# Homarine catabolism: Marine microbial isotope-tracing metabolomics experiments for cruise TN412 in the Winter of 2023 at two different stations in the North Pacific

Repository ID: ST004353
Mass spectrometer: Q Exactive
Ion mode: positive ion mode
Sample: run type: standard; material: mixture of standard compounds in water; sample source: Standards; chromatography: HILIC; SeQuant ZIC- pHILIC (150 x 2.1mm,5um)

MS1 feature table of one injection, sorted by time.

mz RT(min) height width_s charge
230.085 0.07 4.0e4 5 -
72.045 0.08 2.5e5 5 -
76.040 0.08 1.8e5 4 -
228.069 0.08 1.8e5 8 -
226.054 0.08 6.9e4 8 -
101.035 0.08 4.8e4 7 -
140.082 0.10 2.5e5 3 -
102.055 0.10 2.3e5 4 -
130.098 0.10 2.0e5 3 -
68.050 0.10 2.0e5 5 -
81.045 0.10 1.9e5 6 -
75.056 0.10 1.4e5 5 -
236.074 0.10 8.5e4 5 -
114.067 0.10 7.4e4 4 -
160.097 0.10 6.6e4 8 -
152.082 0.10 6.2e4 9 -
123.056 0.10 5.6e4 5 -
138.969 0.10 5.4e4 10 -
97.077 0.12 2.7e5 4 -
174.113 0.12 1.5e5 4 -
140.107 0.12 1.3e5 6 -
198.185 0.12 8.9e4 7 -
163.076 0.12 8.4e4 8 -
90.056 0.12 6.1e4 5 -
128.071 0.12 5.3e4 7 -
76.076 0.12 4.4e4 5 -
144.102 0.12 3.5e4 7 -
112.051 0.13 2.2e5 5 -
116.071 0.13 1.8e5 5 -
365.104 0.13 1.3e5 4 -
121.958 0.13 5.9e4 9 -
104.107 0.13 4.9e4 5 -
104.071 0.15 2.8e5 5 -
654.640 0.15 1.7e5 5 1
682.671 0.15 1.6e5 6 1
89.108 0.15 1.3e5 16 -
368.425 0.15 1.2e5 6 -
383.331 0.15 8.7e4 5 -
684.614 0.15 7.1e4 4 -
712.645 0.15 6.7e4 5 -
270.148 0.15 5.5e4 3 -
656.583 0.15 5.0e4 5 1
200.237 0.15 3.7e4 6 -
136.076 0.15 3.5e4 44 -
123.955 0.15 3.0e4 8 -
362.093 0.16 1.1e5 35 -
696.687 0.16 1.1e5 6 1
710.703 0.16 1.1e5 7 1
668.656 0.16 1.0e5 6 -
724.718 0.16 8.6e4 8 1
738.733 0.16 8.2e4 8 1
640.624 0.16 7.3e4 4 -
626.609 0.16 6.8e4 4 -
133.134 0.16 4.2e4 5 -
752.749 0.18 6.9e4 7 -
107.967 0.18 4.8e4 22 -
149.014 0.18 3.1e4 39 -
213.065 0.18 2.8e4 7 -
144.081 0.23 2.6e4 8 -
384.359 0.24 3.0e4 20 -
100.087 0.24 2.7e4 22 -
520.356 0.26 1.5e5 46 -
137.082 0.26 7.1e4 5 -
122.097 0.26 5.4e4 25 -
112.420 0.26 3.3e4 12 -
164.136 0.26 2.8e4 14 -
108.081 0.27 7.6e4 25 -
193.002 0.27 3.2e4 51 -
126.103 0.27 2.7e4 19 -
369.135 0.29 6.7e4 35 -
128.071 0.29 2.9e4 13 -
95.025 0.30 8.2e4 12 -
521.359 0.30 7.6e4 20 -
286.213 0.30 5.1e4 58 -
162.985 0.30 4.9e4 14 -
112.421 0.30 4.2e4 7 -
130.065 0.30 4.0e4 21 -
285.181 0.30 3.2e4 11 -
128.144 0.30 2.8e4 21 -
119.082 0.32 1.0e5 8 -
178.123 0.32 5.7e4 51 -
60.082 0.32 5.6e4 34 -
312.230 0.32 4.0e4 24 -
310.061 0.32 3.8e4 63 -
93.045 0.32 3.6e4 46 -
292.223 0.32 3.1e4 43 -
111.039 0.32 2.8e4 14 -
91.030 0.33 8.3e4 23 -
435.182 0.33 3.8e4 30 -
226.937 0.33 2.8e4 43 -
65.027 0.33 2.6e4 8 -
324.077 0.35 2.3e5 39 -
354.099 0.35 1.1e5 63 -
473.362 0.35 4.0e4 20 -
207.018 0.35 3.9e4 31 -
126.092 0.37 4.9e4 202 -
214.180 0.37 2.9e4 9 -
233.112 0.37 2.8e4 5 -
120.972 0.39 4.4e4 55 -
91.051 0.39 3.5e4 30 -
487.378 0.39 3.1e4 30 -
243.207 0.39 3.0e4 20 -
380.337 0.39 2.8e4 12 -
140.082 0.40 1.5e5 5 -
139.098 0.40 5.8e4 8 -
115.087 0.40 5.4e4 16 -
163.098 0.40 5.2e4 7 -
431.385 0.40 4.7e4 22 -
167.093 0.40 3.7e4 15 -
408.369 0.40 3.3e4 8 -
144.077 0.40 2.8e4 37 -
149.082 0.40 2.6e4 7 -
95.044 0.42 7.7e4 30 -
102.128 0.43 9.1e4 28 -
186.944 0.43 6.1e4 58 -
531.404 0.43 4.2e4 37 -
136.112 0.43 3.0e4 35 -
112.051 0.46 6.8e4 14 -
459.347 0.49 3.2e4 10 -
112.051 0.54 7.3e4 9 -
416.373 0.54 3.2e4 7 -
112.175 0.55 5.5e4 10 -
460.270 0.55 3.1e4 39 -
340.268 0.57 8.0e4 76 -
239.149 0.57 3.1e4 25 -
270.885 0.57 2.7e4 21 -
62.982 0.58 2.1e5 81 -
358.234 0.58 8.3e4 76 -
256.166 0.58 2.9e4 7 -
229.199 0.58 2.8e4 5 -
166.975 0.58 2.6e4 13 -
88.113 0.60 1.0e5 65 -
112.421 0.60 4.5e4 29 -
424.363 0.60 3.8e4 49 -
233.186 0.60 3.7e4 63 -
313.996 0.60 3.6e4 52 -
285.181 0.60 2.9e4 22 -
114.128 0.60 2.6e4 25 -
428.276 0.61 1.8e5 130 -
165.068 0.61 4.3e4 32 -
492.324 0.61 3.4e4 52 -
152.047 0.61 3.2e4 19 -
290.252 0.63 6.6e4 47 -
144.928 0.63 5.2e4 40 -
275.233 0.63 4.8e4 30 -
512.416 0.63 3.4e4 65 -
261.217 0.63 3.0e4 26 -
72.045 0.63 2.8e4 31 -
261.121 0.64 2.7e4 15 -
111.081 0.64 2.7e4 16 -
193.095 0.66 3.8e4 44 -
517.389 0.67 3.7e4 61 -
105.045 0.69 4.1e4 38 -
103.051 0.69 2.7e4 13 -
342.108 0.71 9.1e4 65 -
64.017 0.71 6.0e4 21 -
138.103 0.71 4.4e4 10 -
164.093 0.71 3.7e4 5 -
100.051 0.71 3.3e4 25 -
156.077 0.71 3.0e4 35 -
344.228 0.71 2.6e4 6 -
243.207 0.71 2.6e4 17 -
158.154 0.72 3.1e4 36 -
380.337 0.72 2.6e4 13 -
168.946 0.74 5.5e4 38 -
94.546 0.74 5.3e4 26 -
212.033 0.74 4.4e4 75 -
121.040 0.75 8.0e4 78 -
239.149 0.75 5.9e4 17 -
315.301 0.75 3.3e4 40 -
489.357 0.75 2.8e4 8 -
229.199 0.75 2.8e4 24 -
245.194 0.77 5.5e4 98 -
84.012 0.77 3.1e4 8 -
384.358 0.77 2.9e4 19 -
274.910 0.77 2.8e4 35 -
100.040 0.78 2.6e4 38 -
103.087 0.80 2.4e5 5 -
234.918 0.80 5.5e4 45 -
408.368 0.80 3.2e4 41 -
100.087 0.80 3.1e4 12 -
149.082 0.80 2.8e4 6 -
112.175 0.81 5.0e4 8 -
429.279 0.81 4.6e4 38 -
452.395 0.81 3.0e4 39 -
230.175 0.83 5.1e4 74 -
204.913 0.83 4.6e4 79 -
227.212 0.83 2.6e4 22 -
95.050 0.86 6.0e4 37 -
172.133 0.87 3.7e4 49 -
103.051 0.89 3.9e4 6 -
270.038 0.89 3.8e4 14 -
66.035 0.89 3.7e4 57 -
136.112 0.89 2.7e4 6 -
95.061 0.90 1.9e5 48 -
364.342 0.90 3.2e4 48 -
166.086 0.90 3.0e4 17 -
101.060 0.90 2.6e4 18 -
108.056 0.92 7.5e4 9 -
123.067 0.92 5.8e4 6 -
148.087 0.92 5.2e4 6 -
157.097 0.92 3.2e4 17 -
136.062 0.94 1.3e5 63 -
212.074 0.94 1.2e5 20 -
112.062 0.94 1.2e5 5 -
259.148 0.94 1.1e5 20 1
198.185 0.94 8.0e4 151 -
107.086 0.95 4.3e4 38 -
239.149 0.95 3.8e4 5 -
97.077 0.97 2.6e5 7 -
137.082 0.97 2.4e5 4 -
151.098 0.97 1.4e5 5 -
136.087 0.97 1.3e5 8 -
87.056 0.97 1.3e5 5 -
154.098 0.97 1.2e5 4 -
152.082 0.97 1.1e5 3 -
139.098 0.97 1.1e5 4 -
164.093 0.97 1.0e5 6 -
179.093 0.97 9.9e4 5 -
126.066 0.97 9.7e4 6 -
138.066 0.97 9.5e4 6 -
127.087 0.97 9.4e4 5 -
165.114 0.97 8.6e4 10 -
128.082 0.97 8.3e4 4 -
126.103 0.97 6.3e4 6 -
138.103 0.97 6.2e4 5 -
115.087 0.97 6.0e4 6 -
142.098 0.97 5.8e4 5 -
144.077 0.97 5.7e4 4 -
156.077 0.97 5.5e4 5 -
116.082 0.97 5.1e4 4 -
100.087 0.97 4.6e4 7 -
107.061 0.97 4.4e4 10 -
100.051 0.97 4.4e4 17 -
72.045 0.97 3.7e4 18 -
121.076 0.97 3.4e4 11 -
85.040 0.97 2.8e4 13 -
141.102 0.97 2.8e4 14 -
84.045 0.97 2.7e4 13 -
102.067 0.98 7.2e4 7 -
96.045 0.98 5.9e4 8 -
106.066 0.98 4.2e4 26 -
96.056 0.98 4.0e4 11 -
141.114 0.98 3.6e4 122 -
91.042 1.00 3.8e4 55 -
239.149 1.01 4.8e4 41 -
149.117 1.01 4.7e4 67 -
198.149 1.01 3.9e4 59 -
144.081 1.01 3.4e4 11 -
245.096 1.01 3.1e4 9 -
482.405 1.01 2.7e4 13 -
199.181 1.01 2.6e4 68 -
227.184 1.04 7.2e4 84 -
216.196 1.04 3.4e4 65 -
250.051 1.06 3.1e4 25 -
180.175 1.07 3.6e4 116 -
164.136 1.07 2.9e4 69 -
153.139 1.07 2.8e4 16 -
127.112 1.07 2.7e4 26 -
85.077 1.09 2.8e5 11 -
112.051 1.09 8.5e4 15 -
119.082 1.09 8.0e4 4 -
105.045 1.09 3.3e4 10 -
556.442 1.09 3.3e4 26 -
166.975 1.09 2.9e4 7 -
292.223 1.10 2.7e4 12 -
112.175 1.12 4.5e4 17 -
468.390 1.12 3.9e4 34 -
332.280 1.12 3.6e4 34 -
330.264 1.12 3.3e4 18 -
212.165 1.13 7.4e4 57 -
84.081 1.13 2.8e4 29 -
141.091 1.13 2.7e4 7 -
111.040 1.15 3.6e4 5 -
166.086 1.15 3.2e4 10 -
155.107 1.15 2.9e4 33 -
708.512 1.15 2.8e4 16 -
380.337 1.15 2.7e4 6 -
170.118 1.19 4.0e4 91 -
105.074 1.19 3.1e4 59 -
289.176 1.19 2.8e4 23 -
188.128 1.21 4.0e4 50 -
125.096 1.21 2.7e4 42 -
97.065 1.21 2.6e4 50 -
62.061 1.22 4.6e4 20 -
219.048 1.24 3.4e4 59 -
163.098 1.24 2.8e4 7 -
159.031 1.25 4.2e4 48 -
294.952 1.27 9.9e4 91 -
88.113 1.27 7.9e4 97 -
69.045 1.27 3.5e4 56 -
152.047 1.27 3.1e4 32 -
125.090 1.30 3.6e4 16 -
214.180 1.30 3.5e4 53 -
521.359 1.30 3.1e4 7 -
112.200 1.30 2.7e4 27 -
119.086 1.30 2.7e4 7 -
233.112 1.32 4.0e4 35 -
192.138 1.32 2.9e4 34 -
157.097 1.32 2.7e4 4 -
81.071 1.32 2.6e4 26 -
112.051 1.33 7.3e4 10 -
107.071 1.35 4.0e4 22 -
165.068 1.35 3.2e4 48 -
124.112 1.35 2.8e4 11 -
223.097 1.36 4.9e4 38 -
460.270 1.38 5.0e4 24 -
91.030 1.39 1.0e5 93 -
96.081 1.41 1.1e5 81 -
119.082 1.41 4.5e4 7 -
103.087 1.44 1.9e5 5 -
112.051 1.44 7.1e4 8 -
126.103 1.44 4.9e4 6 -
292.223 1.44 3.6e4 13 -
315.301 1.44 3.5e4 69 -
387.180 1.44 3.3e4 14 -
521.359 1.44 2.6e4 7 -
193.095 1.47 3.6e4 64 -
404.207 1.47 3.6e4 20 -
209.154 1.47 3.5e4 17 -
708.512 1.47 3.2e4 5 -
211.108 1.47 2.6e4 13 -
432.238 1.48 8.5e4 17 -
112.421 1.48 4.2e4 7 -
313.143 1.48 3.7e4 48 -
192.138 1.48 3.4e4 17 -
355.935 1.48 3.1e4 16 -
123.067 1.48 3.0e4 9 -
256.166 1.48 2.9e4 27 -
95.050 1.50 6.1e4 79 -
107.086 1.51 3.4e4 26 -
91.051 1.53 5.0e4 13 -
304.248 1.53 4.1e4 24 -
183.078 1.56 6.1e4 10 -
256.133 1.56 3.9e4 14 -
218.139 1.56 3.4e4 16 -
98.985 1.58 4.8e4 19 -
102.055 1.58 2.8e4 22 -
213.094 1.58 2.7e4 9 -
158.154 1.59 7.0e4 14 -
152.047 1.59 3.0e4 16 -
101.060 1.59 2.8e4 23 -
111.081 1.59 2.6e4 18 -
103.087 1.61 1.9e5 4 -
217.107 1.61 6.4e4 5 -
226.123 1.61 3.4e4 16 -
420.146 1.61 3.3e4 20 -
228.196 1.62 1.6e5 115 -
313.996 1.62 3.9e4 55 -
137.082 1.65 2.3e5 5 -
151.098 1.65 1.9e5 4 -
136.087 1.65 1.8e5 4 -
154.098 1.65 1.6e5 7 -
117.066 1.65 1.5e5 4 -
139.098 1.65 1.2e5 6 -
163.098 1.65 1.2e5 6 -
128.082 1.65 1.2e5 5 -
89.072 1.65 1.1e5 4 -
127.087 1.65 1.1e5 4 -
102.067 1.65 1.0e5 5 -
152.082 1.65 1.0e5 4 -
146.093 1.65 9.9e4 6 -
126.066 1.65 9.5e4 5 -
114.067 1.65 8.6e4 4 -
116.082 1.65 8.3e4 6 -
115.087 1.65 7.8e4 5 -
126.103 1.65 7.5e4 6 -
87.092 1.65 7.0e4 6 -
142.098 1.65 7.0e4 8 -
156.077 1.65 6.8e4 6 -
138.103 1.65 6.4e4 5 -
100.051 1.65 5.1e4 13 -
100.040 1.65 4.9e4 13 -
204.087 1.65 4.4e4 11 -
144.077 1.65 4.2e4 29 -
129.066 1.65 3.2e4 24 -
157.097 1.65 2.9e4 19 -
172.097 1.67 7.4e4 8 -
89.060 1.67 2.9e4 47 -
166.087 1.67 2.8e4 7 -
160.097 1.68 7.3e4 6 -
521.359 1.68 2.8e4 10 -
97.065 1.68 2.8e4 27 -
93.070 1.70 1.8e5 111 -
164.921 1.70 1.4e5 112 -
183.065 1.70 5.5e4 10 -
354.027 1.70 3.3e4 11 -
85.040 1.71 3.5e4 27 -
142.939 1.73 8.1e4 91 -
155.107 1.73 2.8e4 28 -
243.207 1.73 2.7e4 45 -
112.421 1.74 4.0e4 5 -
127.112 1.74 3.1e4 16 -
429.279 1.74 3.0e4 12 -
245.096 1.74 2.7e4 6 -
114.119 1.76 1.3e5 159 -
234.185 1.76 4.0e4 50 -
262.888 1.76 3.6e4 37 -
239.149 1.76 3.5e4 12 -
106.066 1.76 3.3e4 30 -
